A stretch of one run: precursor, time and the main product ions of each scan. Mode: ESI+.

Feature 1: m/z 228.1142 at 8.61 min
1) 125.1227 : 72
2) 186.9744 : 48
3) 200.9716 : 98
4) 213.1471 : 100

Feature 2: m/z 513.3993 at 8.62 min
1) 103.1050 : 10
2) 123.0895 : 6
3) 173.1552 : 9
4) 180.0350 : 8
5) 216.1479 : 7
6) 292.1253 : 9
7) 293.1991 : 6
8) 308.8119 : 11
9) 309.2614 : 7
10) 313.0876 : 4
11) 323.0542 : 9
12) 363.8036 : 6
13) 367.1291 : 6
14) 381.8147 : 5
15) 443.2988 : 6
16) 473.3278 : 7
17) 495.3356 : 7
18) 511.3799 : 8
19) 513.4066 : 100

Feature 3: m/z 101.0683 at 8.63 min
1) 100.0969 : 13
2) 101.0712 : 100
3) 101.1123 : 8
4) 101.2840 : 3

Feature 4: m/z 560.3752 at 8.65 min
1) 90.9783 : 21
2) 99.0800 : 28
3) 115.1147 : 22
4) 117.0900 : 21
5) 157.1493 : 25
6) 173.1548 : 100
7) 174.1529 : 18
8) 175.1328 : 29
9) 190.0103 : 17
10) 228.1242 : 46
11) 233.1775 : 25
12) 279.1934 : 26
13) 283.0242 : 21
14) 284.0491 : 23
15) 324.3175 : 31
16) 333.1866 : 23
17) 367.9442 : 18
18) 407.3178 : 22
19) 427.2823 : 19
20) 465.3222 : 28
21) 483.3474 : 18
22) 558.4028 : 25

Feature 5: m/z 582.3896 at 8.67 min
1) 115.1149 : 100
2) 117.0868 : 76
3) 145.0855 : 41
4) 173.1541 : 61
5) 174.1554 : 58
6) 214.1562 : 83
7) 227.1859 : 35
8) 232.2012 : 39
9) 243.1731 : 59
10) 271.7122 : 40
11) 285.2833 : 40
12) 320.2188 : 39
13) 331.2075 : 38
14) 339.2854 : 37
15) 370.2736 : 47
16) 414.9731 : 33
17) 452.4064 : 33
18) 487.3171 : 47
19) 515.3398 : 38
20) 572.9254 : 36
21) 579.3858 : 38
22) 580.4403 : 37

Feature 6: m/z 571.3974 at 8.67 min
1) 101.0955 : 50
2) 115.1122 : 98
3) 117.0899 : 26
4) 138.9015 : 24
5) 173.1547 : 100
6) 175.1359 : 39
7) 185.1365 : 23
8) 197.2238 : 23
9) 214.1558 : 58
10) 228.1223 : 23
11) 231.1947 : 41
12) 251.1923 : 27
13) 268.0753 : 22
14) 272.6948 : 41
15) 289.2341 : 31
16) 330.2343 : 25
17) 340.2471 : 24
18) 348.2805 : 39
19) 355.9586 : 22
20) 364.3102 : 31
21) 371.2428 : 50
22) 487.3365 : 32

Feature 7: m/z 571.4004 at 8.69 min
1) 81.0273 : 17
2) 81.0446 : 18
3) 101.0937 : 23
4) 115.0741 : 23
5) 115.1112 : 85
6) 117.0900 : 100
7) 173.1522 : 98
8) 175.1360 : 29
9) 214.1554 : 47
10) 231.1922 : 77
11) 233.1691 : 31
12) 251.1881 : 20
13) 255.1604 : 18
14) 289.2393 : 19
15) 347.2740 : 41
16) 371.2499 : 30
17) 385.2564 : 31
18) 405.3194 : 25
19) 480.3792 : 16
20) 485.3453 : 28
21) 543.3746 : 19
22) 562.3871 : 18

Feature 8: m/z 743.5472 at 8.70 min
1) 135.0799 : 9
2) 175.1311 : 8
3) 177.1336 : 5
4) 193.1325 : 6
5) 217.1746 : 5
6) 233.1723 : 8
7) 251.1634 : 9
8) 261.2224 : 100
9) 262.2236 : 37
10) 302.2653 : 5
11) 309.2235 : 9
12) 319.2658 : 47
13) 320.2689 : 13
14) 349.2629 : 11
15) 367.2710 : 6
16) 377.3076 : 16
17) 378.3173 : 9
18) 435.3605 : 5
19) 437.3572 : 5
20) 493.3862 : 5
21) 661.4385 : 5
22) 693.7026 : 6

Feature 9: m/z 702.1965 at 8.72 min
1) 223.0592 : 53
2) 224.0668 : 23
3) 265.0175 : 22
4) 266.9993 : 49
5) 281.0514 : 56
6) 282.0551 : 24
7) 285.0110 : 30
8) 297.0815 : 29
9) 299.0618 : 27
10) 341.0248 : 31
11) 355.0701 : 97
12) 356.0780 : 45
13) 359.0307 : 44
14) 371.0999 : 100
15) 372.1100 : 32
16) 373.0939 : 27
17) 429.0885 : 23
18) 430.0862 : 33
19) 431.0822 : 27
20) 445.1286 : 67
21) 446.1180 : 25
22) 683.1166 : 22

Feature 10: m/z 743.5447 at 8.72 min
1) 115.0755 : 7
2) 117.0905 : 16
3) 127.1481 : 17
4) 135.0786 : 9
5) 175.1134 : 7
6) 175.1338 : 12
7) 193.1227 : 16
8) 228.1208 : 10
9) 235.1815 : 7
10) 251.1587 : 8
11) 261.2213 : 100
12) 262.2246 : 39
13) 309.2021 : 11
14) 319.2639 : 43
15) 320.2718 : 14
16) 367.2699 : 9
17) 377.3010 : 22
18) 425.3266 : 9
19) 435.3404 : 10
20) 493.3892 : 16
21) 494.4021 : 8
22) 719.4827 : 8

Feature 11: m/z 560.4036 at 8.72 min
1) 115.0748 : 20
2) 115.1106 : 61
3) 116.0766 : 15
4) 117.0922 : 89
5) 118.0938 : 18
6) 173.1540 : 100
7) 174.1549 : 19
8) 175.1267 : 44
9) 228.1173 : 60
10) 231.1929 : 25
11) 232.1796 : 18
12) 233.1737 : 39
13) 251.1377 : 15
14) 291.2137 : 36
15) 299.0255 : 15
16) 303.1790 : 17
17) 349.2564 : 15
18) 391.0229 : 16
19) 391.1295 : 15
20) 407.3222 : 18
21) 425.3024 : 16
22) 483.3476 : 16

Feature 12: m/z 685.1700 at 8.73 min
1) 133.0854 : 38
2) 171.0607 : 34
3) 185.1903 : 27
4) 190.9015 : 64
5) 223.0637 : 58
6) 235.1465 : 36
7) 250.2455 : 28
8) 263.1774 : 50
9) 267.0025 : 64
10) 285.0053 : 44
11) 298.0898 : 32
12) 299.0779 : 26
13) 300.0415 : 32
14) 308.0219 : 30
15) 341.0129 : 48
16) 355.0841 : 35
17) 361.0397 : 39
18) 371.1092 : 100
19) 401.7495 : 25
20) 445.1129 : 27
21) 545.4421 : 29
22) 681.5258 : 36

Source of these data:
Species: Homo sapiens
Mass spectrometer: maXis
Preparation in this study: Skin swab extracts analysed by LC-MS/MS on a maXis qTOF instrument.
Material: skin swab extract
Dataset: skin swabs
